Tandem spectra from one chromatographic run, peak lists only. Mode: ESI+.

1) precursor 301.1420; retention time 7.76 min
112.993 (6), 150.003 (8), 184.078 (7), 198.970 (6), 254.245 (16), 255.258 (6), 258.272 (6), 277.157 (7), 280.123 (10), 282.240 (14), 286.124 (8), 287.110 (7), 296.984 (8), 301.142 (100)

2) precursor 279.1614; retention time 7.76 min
89.059 (9), 107.062 (11), 149.022 (100), 158.998 (8), 165.977 (11), 175.050 (9), 203.940 (11), 205.087 (12), 207.095 (16), 219.169 (9), 233.934 (9), 252.108 (11), 255.103 (10), 263.235 (11)

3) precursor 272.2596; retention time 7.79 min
154.940 (6), 168.098 (4), 184.114 (6), 189.133 (5), 199.131 (4), 215.161 (4), 227.964 (3), 243.191 (16), 244.262 (36), 245.268 (8), 246.984 (5), 254.252 (9), 270.191 (8), 272.260 (100)

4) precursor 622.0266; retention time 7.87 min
184.080 (7), 247.935 (6), 267.945 (7), 289.943 (5), 337.097 (8), 341.315 (13), 413.981 (8), 435.293 (7), 475.989 (9), 550.303 (5), 563.103 (8), 580.290 (5), 620.374 (6), 622.029 (100)

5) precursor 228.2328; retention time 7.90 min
168.980 (4), 171.001 (6), 173.131 (8), 186.958 (10), 203.019 (5), 228.232 (100)

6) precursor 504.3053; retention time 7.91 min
120.965 (9), 164.009 (23), 184.073 (10), 224.922 (10), 341.259 (10), 341.306 (30), 342.311 (9), 398.214 (7), 456.223 (8), 463.266 (9), 495.173 (7), 501.303 (9), 502.318 (14), 504.310 (100)

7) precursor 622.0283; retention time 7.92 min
184.074 (11), 274.927 (6), 274.956 (5), 289.950 (7), 290.921 (7), 291.932 (5), 331.955 (10), 351.962 (9), 539.998 (8), 553.801 (5), 618.928 (5), 620.330 (5), 620.361 (5), 622.028 (100)

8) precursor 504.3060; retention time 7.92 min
119.086 (19), 164.009 (17), 241.023 (13), 252.904 (13), 264.268 (17), 265.089 (14), 341.306 (37), 361.201 (19), 420.808 (15), 445.257 (14), 461.265 (15), 468.141 (21), 477.986 (17), 504.309 (100)

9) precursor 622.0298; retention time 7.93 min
131.960 (5), 184.073 (9), 245.936 (6), 246.917 (5), 267.934 (5), 341.302 (5), 455.991 (6), 476.037 (6), 495.231 (5), 540.002 (10), 545.207 (8), 602.037 (5), 620.381 (7), 622.027 (100)

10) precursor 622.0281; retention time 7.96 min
184.073 (6), 287.949 (7), 289.941 (6), 341.311 (7), 391.079 (5), 393.987 (5), 415.974 (5), 475.997 (6), 482.712 (5), 529.766 (5), 537.318 (5), 541.005 (7), 558.018 (5), 622.031 (100)

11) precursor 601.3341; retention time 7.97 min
155.014 (10), 184.073 (6), 285.288 (3), 313.157 (5), 317.068 (4), 335.073 (7), 341.305 (100), 342.310 (17), 421.279 (6), 565.300 (5), 582.664 (3), 583.326 (23), 584.324 (7), 598.393 (5)

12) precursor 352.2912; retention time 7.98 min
97.086 (9), 102.055 (8), 109.102 (9), 128.154 (11), 184.075 (100), 240.101 (11), 256.264 (29), 257.121 (8), 264.267 (63), 283.220 (13), 292.213 (9), 343.251 (12), 343.281 (13), 343.785 (21)

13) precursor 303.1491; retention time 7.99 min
88.040 (72), 106.049 (30), 118.923 (27), 154.940 (78), 172.953 (24), 184.075 (81), 190.964 (60), 228.979 (77), 240.102 (100), 246.994 (36), 267.278 (25), 283.134 (30), 292.140 (53), 301.149 (35)

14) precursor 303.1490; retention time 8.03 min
88.040 (34), 118.922 (29), 136.932 (100), 154.943 (49), 172.952 (43), 184.074 (9), 190.964 (27), 192.959 (11), 210.967 (14), 228.978 (46), 246.991 (34), 279.153 (15), 292.144 (13), 301.143 (13)

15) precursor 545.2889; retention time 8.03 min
146.981 (27), 154.940 (14), 184.071 (32), 208.001 (12), 228.979 (12), 291.228 (23), 341.307 (100), 342.310 (25), 461.267 (51), 462.265 (12), 477.231 (31), 478.235 (16), 487.284 (24), 545.291 (44)

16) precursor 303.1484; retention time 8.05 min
88.039 (30), 118.923 (38), 136.932 (65), 154.942 (100), 172.952 (97), 190.963 (85), 210.965 (30), 228.979 (63), 246.990 (72), 270.148 (53), 279.154 (73), 288.160 (54), 292.146 (25), 301.147 (27)

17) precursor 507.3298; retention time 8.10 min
87.038 (1), 142.060 (1), 155.066 (2), 171.066 (1), 285.309 (1), 367.320 (10), 421.220 (2), 443.257 (1), 461.266 (13), 462.249 (1), 462.286 (2), 504.303 (6), 505.305 (4), 507.330 (100)

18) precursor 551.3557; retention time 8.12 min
104.106 (3), 177.107 (2), 184.071 (3), 187.093 (3), 341.304 (4), 381.273 (2), 443.251 (2), 461.265 (5), 488.290 (2), 548.303 (17), 548.357 (5), 548.405 (4), 549.296 (10), 551.356 (100)

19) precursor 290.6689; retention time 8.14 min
88.039 (38), 99.064 (29), 104.103 (30), 141.069 (35), 173.138 (39), 196.893 (23), 223.117 (34), 255.991 (23), 258.040 (100), 268.279 (30), 269.907 (43), 271.979 (22), 272.121 (26), 282.163 (40)

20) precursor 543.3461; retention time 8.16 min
104.107 (60), 146.981 (12), 184.074 (9), 198.970 (6), 228.978 (5), 341.307 (17), 487.280 (73), 488.281 (12), 495.243 (5), 506.311 (4), 506.363 (12), 507.366 (5), 513.811 (7), 543.347 (100)

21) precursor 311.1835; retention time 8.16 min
124.996 (45), 141.164 (64), 184.076 (95), 205.021 (44), 212.065 (44), 223.086 (44), 256.009 (85), 274.011 (55), 274.029 (52), 282.125 (45), 291.168 (100), 300.184 (100), 308.159 (48), 309.669 (56)

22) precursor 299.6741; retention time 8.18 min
162.945 (11), 163.023 (8), 167.050 (15), 180.955 (8), 184.074 (23), 192.957 (15), 228.906 (9), 240.101 (16), 240.165 (10), 282.285 (9), 290.891 (12), 291.171 (29), 294.277 (11), 299.676 (100)

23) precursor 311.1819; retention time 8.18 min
148.981 (31), 182.051 (30), 184.072 (54), 232.951 (31), 240.114 (29), 256.006 (100), 258.004 (41), 258.024 (35), 290.903 (29), 291.046 (30), 291.175 (92), 299.172 (33), 299.678 (91), 308.671 (41)

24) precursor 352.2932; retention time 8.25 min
81.066 (4), 121.100 (4), 148.025 (3), 158.927 (4), 160.209 (3), 180.977 (3), 184.073 (100), 185.080 (10), 264.270 (49), 265.273 (11), 308.260 (5), 343.283 (17), 343.785 (12), 344.293 (4)

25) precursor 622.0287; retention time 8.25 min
177.967 (5), 184.073 (13), 246.921 (10), 264.270 (6), 273.227 (5), 311.947 (6), 373.979 (5), 393.967 (7), 435.266 (6), 483.186 (5), 540.011 (11), 558.013 (7), 580.972 (5), 622.025 (100)

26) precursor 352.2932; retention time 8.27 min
82.064 (8), 85.105 (6), 124.999 (18), 184.075 (100), 185.077 (9), 237.234 (6), 256.269 (12), 264.268 (86), 264.992 (7), 265.275 (18), 306.121 (6), 331.303 (6), 343.290 (10), 344.283 (8)

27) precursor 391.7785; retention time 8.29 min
97.104 (10), 184.075 (25), 198.967 (30), 264.272 (14), 314.074 (13), 337.198 (11), 362.264 (22), 371.267 (53), 371.770 (21), 380.223 (11), 380.272 (100), 380.773 (38), 389.112 (10), 389.278 (24)

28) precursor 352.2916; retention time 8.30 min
184.072 (100), 185.077 (7), 187.134 (7), 200.136 (5), 203.156 (6), 233.220 (7), 239.237 (9), 256.263 (6), 261.190 (5), 262.219 (6), 264.269 (92), 265.279 (19), 343.787 (14), 350.296 (6)

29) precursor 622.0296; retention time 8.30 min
182.966 (5), 247.934 (4), 268.927 (5), 285.120 (5), 290.930 (4), 331.956 (7), 393.962 (5), 455.996 (5), 467.263 (4), 537.324 (4), 540.007 (10), 605.285 (4), 619.368 (7), 622.027 (100)

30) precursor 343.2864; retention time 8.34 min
119.014 (22), 119.087 (42), 124.997 (32), 167.013 (19), 184.072 (100), 201.033 (32), 264.268 (67), 265.277 (28), 283.263 (45), 289.164 (21), 295.194 (19), 303.682 (22), 306.682 (29), 341.227 (28)

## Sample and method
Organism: Mus musculus
Instrument: Bruker impact HD (Q-TOF)
Time: embryonic day 17.5
Material: fetal intestine
Project: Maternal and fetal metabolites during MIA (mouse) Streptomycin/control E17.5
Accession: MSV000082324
